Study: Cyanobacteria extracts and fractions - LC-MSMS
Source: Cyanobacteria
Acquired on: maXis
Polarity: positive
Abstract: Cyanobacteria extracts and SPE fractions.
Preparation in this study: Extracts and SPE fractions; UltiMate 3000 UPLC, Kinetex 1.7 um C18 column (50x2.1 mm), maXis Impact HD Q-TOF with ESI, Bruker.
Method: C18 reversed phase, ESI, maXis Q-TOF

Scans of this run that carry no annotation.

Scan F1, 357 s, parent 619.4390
strong (>30%): 619.440
weak (<5%): 540.004 558.016 477.985 475.989 393.964 455.981 413.970

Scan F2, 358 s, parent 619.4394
strong (>30%): 619.440
medium (5-30%): 540.005
weak (<5%): 477.985 558.016 475.990 455.983 393.964 413.972 415.966 331.944 541.004 457.980 351.951 373.957 289.932

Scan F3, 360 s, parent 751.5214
strong (>30%): 751.522

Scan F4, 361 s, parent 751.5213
strong (>30%): 751.521

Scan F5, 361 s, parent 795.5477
strong (>30%): 795.548
weak (<5%): 266.198 100.084 267.201 792.617 793.627 793.569

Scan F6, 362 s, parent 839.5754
strong (>30%): 839.576
weak (<5%): 313.263 837.594 836.557 380.313 837.509

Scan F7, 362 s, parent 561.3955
strong (>30%): 561.396
weak (<5%): 380.307 559.354 133.062 526.337

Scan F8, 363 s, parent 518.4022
strong (>30%): 518.403 104.079
medium (5-30%): 132.077
weak (<5%): 105.083 516.424 516.323 86.066 133.081 252.129 236.133 515.412 516.824 72.997

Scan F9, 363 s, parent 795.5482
strong (>30%): 795.549
medium (5-30%): 792.621
weak (<5%): 793.629 266.199 793.576 793.510 380.310 791.621 267.200 100.083 308.186 792.525 381.319

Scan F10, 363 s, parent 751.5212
strong (>30%): 751.522
weak (<5%): 184.055 749.537 429.408 749.471 429.842 168.081 748.490

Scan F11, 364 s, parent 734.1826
strong (>30%): 734.182 698.205 700.204 699.209
medium (5-30%): 701.206
weak (<5%): 702.203 347.034 626.380

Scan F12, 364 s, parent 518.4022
strong (>30%): 518.402 104.080
medium (5-30%): 132.078 516.423 236.135
weak (<5%): 105.083 515.416 133.080 89.030 237.141 516.826 482.301 498.412 341.296 516.317 86.067 71.054 252.133 192.106 144.079 482.810 177.091

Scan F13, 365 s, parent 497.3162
strong (>30%): 497.316
weak (<5%): 494.306 494.810 495.305 133.062 89.031 381.199 177.094 321.170 495.815 460.297 333.180 495.394 409.322

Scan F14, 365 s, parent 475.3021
strong (>30%): 475.302
weak (<5%): 472.292 472.792 133.061 89.030 166.066 177.092 144.053 221.123

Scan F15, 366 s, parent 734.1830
strong (>30%): 698.206 734.183 700.204 699.209
medium (5-30%): 701.209
weak (<5%): 347.032 702.204 626.382 348.033 184.054 703.208

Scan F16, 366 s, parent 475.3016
strong (>30%): 475.302
weak (<5%): 472.798 472.292 133.062 177.091 221.120 473.342 144.053 84.999 188.082 268.126 85.073 473.293 89.033 135.075 419.241 263.111 472.366 95.055 87.013 289.154 365.163

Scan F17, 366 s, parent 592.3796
strong (>30%): 592.379
weak (<5%): 105.043 589.371 133.061 590.380 177.091 589.872 526.344

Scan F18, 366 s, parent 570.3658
strong (>30%): 570.365
weak (<5%): 567.356 567.864 133.062 568.360 85.072 89.032

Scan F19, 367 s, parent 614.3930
strong (>30%): 614.393
weak (<5%): 105.042 611.885 611.382 548.347 133.062 578.314 611.453 548.849 89.032 611.484

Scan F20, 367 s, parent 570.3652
strong (>30%): 570.365
weak (<5%): 105.042 567.354 567.858 568.359 89.031

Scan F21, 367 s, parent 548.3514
strong (>30%): 548.352
weak (<5%): 545.342 545.844 133.062 546.348 89.032

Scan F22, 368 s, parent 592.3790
strong (>30%): 592.379
weak (<5%): 589.371 105.043 589.867 133.061 556.298 556.804 590.383 526.336

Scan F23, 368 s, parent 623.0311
strong (>30%): 623.032 540.003
medium (5-30%): 477.985 558.015 475.990 393.964 455.981 415.965 413.970 541.005 331.944 592.378 351.951 289.932
weak (<5%): 457.979 353.946 291.926

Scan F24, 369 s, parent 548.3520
strong (>30%): 548.351
weak (<5%): 105.043 545.343 545.844 89.030 546.343 133.061

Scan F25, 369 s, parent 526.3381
strong (>30%): 526.337
weak (<5%): 523.829 523.328 105.041 524.334 89.030 133.062

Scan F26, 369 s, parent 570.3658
strong (>30%): 570.365
weak (<5%): 105.043 567.356 534.287 567.856 133.062 534.788 568.366

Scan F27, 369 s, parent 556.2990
strong (>30%): 556.299
medium (5-30%): 105.042
weak (<5%): 526.338 534.320 553.289 553.789 534.820 133.061 526.843 428.203 554.298 554.339 512.307 177.093 553.429 463.248 331.164 287.134 419.219 106.046 199.075 504.262

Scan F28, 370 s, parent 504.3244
strong (>30%): 504.324
weak (<5%): 501.316 502.408 105.043 133.062 501.821 502.315 89.030 177.091 85.072

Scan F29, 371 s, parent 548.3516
strong (>30%): 548.351
weak (<5%): 105.043 545.341 545.841 133.062 512.274 459.324 106.044 545.414

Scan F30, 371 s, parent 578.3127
strong (>30%): 578.313
medium (5-30%): 575.409 548.352
weak (<5%): 575.806 556.333 105.043 575.304 548.851 459.320 271.136 89.030 140.045 199.078 576.310 576.403 576.463 106.045 428.203 556.833 554.005 251.064 507.276
